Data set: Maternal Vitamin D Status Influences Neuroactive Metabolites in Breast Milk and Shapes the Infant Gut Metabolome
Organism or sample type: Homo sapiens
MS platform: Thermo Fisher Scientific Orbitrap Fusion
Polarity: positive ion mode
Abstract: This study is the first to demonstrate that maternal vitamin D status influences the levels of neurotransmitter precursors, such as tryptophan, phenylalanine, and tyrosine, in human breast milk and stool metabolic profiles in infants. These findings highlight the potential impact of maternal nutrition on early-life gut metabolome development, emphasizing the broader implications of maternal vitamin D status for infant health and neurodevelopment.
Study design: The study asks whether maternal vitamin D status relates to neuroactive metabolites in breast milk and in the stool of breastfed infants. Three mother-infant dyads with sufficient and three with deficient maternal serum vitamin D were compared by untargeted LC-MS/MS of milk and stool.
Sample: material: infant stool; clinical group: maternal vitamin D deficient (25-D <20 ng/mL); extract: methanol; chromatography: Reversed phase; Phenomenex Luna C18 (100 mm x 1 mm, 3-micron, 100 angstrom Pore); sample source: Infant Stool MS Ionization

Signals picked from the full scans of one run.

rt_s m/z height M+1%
708 514.2178 3.2e4 36
708 156.6121 3.0e4 -
709 366.2024 6.1e4 -
709 414.7071 7.0e4 49
709 297.1907 5.5e4 15
709 393.2094 4.7e4 -
710 530.9624 4.0e4 80
710 308.2074 6.8e4 32
710 342.2486 6.6e4 19
710 263.1026 2.9e4 -
711 304.2118 3.5e4 -
712 347.1237 1.2e5 20
712 160.0968 6.5e4 -
712 489.2373 2.9e4 -
713 300.1553 1.6e5 12
713 121.0648 3.9e4 -
713 462.2343 4.1e4 27
713 236.5493 3.8e4 18
714 342.0688 4.3e4 -
714 445.2652 3.5e4 -
715 521.2811 2.7e4 23
716 372.1863 3.1e4 -
717 407.2386 1.3e5 22
717 234.1468 3.0e4 26
718 371.3009 3.7e4 -
718 435.2235 3.5e4 -
719 327.0869 1.4e5 13
719 238.1073 1.2e5 -
719 258.1853 5.1e4 -
719 280.1213 4.5e4 -
720 206.0448 9.9e4 12
720 360.2129 6.7e4 -
720 218.1023 3.9e4 -
720 303.1702 3.3e4 22
720 402.2333 2.9e4 -
721 405.2229 1.0e5 -
721 222.0761 3.1e4 -
721 257.6836 1.8e5 4
721 382.1871 6.3e4 27
721 573.2547 6.1e4 -
721 245.1859 3.0e4 -
723 267.6679 5.5e4 -
723 437.2354 4.9e4 -
723 542.3178 3.2e4 26
724 343.0818 9.1e4 13
724 336.1917 1.5e5 17
724 393.2230 6.6e4 19
725 358.1609 3.3e4 19
725 263.1026 2.8e4 -
726 386.2747 5.8e4 16
726 341.2170 5.2e4 -
726 358.2436 4.6e4 -
726 355.2227 4.4e4 36
726 312.2380 3.9e4 18
727 427.2086 5.0e4 -
727 453.2262 3.2e4 31
727 267.1801 4.3e4 -
727 442.5686 3.2e4 -
728 516.3013 2.9e4 -
729 317.2070 4.2e4 -
729 384.2028 9.7e4 -
730 256.1179 6.5e4 17
730 542.2702 9.9e4 32
730 384.2743 2.8e4 -
731 344.1452 3.4e4 -
733 263.6836 5.9e4 -
733 416.2124 3.4e4 -
733 263.9926 3.2e4 -
734 376.1785 1.2e5 21
734 129.0546 9.3e4 -
734 446.2593 3.0e4 -
735 274.2012 4.8e4 -
735 265.1507 1.0e5 28
735 481.2615 4.3e4 23
736 394.1971 3.1e4 26
736 478.2755 9.5e4 21
736 317.1342 6.1e4 17
736 568.3472 4.6e4 31
736 272.1403 3.9e4 36
737 232.1179 9.9e4 12
738 429.2242 7.7e4 26
738 323.1601 7.7e4 21
738 385.2431 4.5e4 -
739 348.1554 4.2e4 -
739 371.3289 5.2e4 -
739 402.2695 4.3e4 18
740 560.3268 4.4e4 27
740 347.1237 1.1e5 20
740 329.2110 4.8e4 -
740 430.3007 3.6e4 -
740 543.3006 3.4e4 23
740 233.1080 3.2e4 24
740 588.3580 2.9e4 36
742 418.2797 2.8e4 -
742 218.1298 9.3e4 -
742 371.3291 5.2e4 -
742 449.2490 4.4e4 26
743 607.3116 7.8e4 33
744 311.2063 4.9e4 15
744 356.2643 4.4e4 15
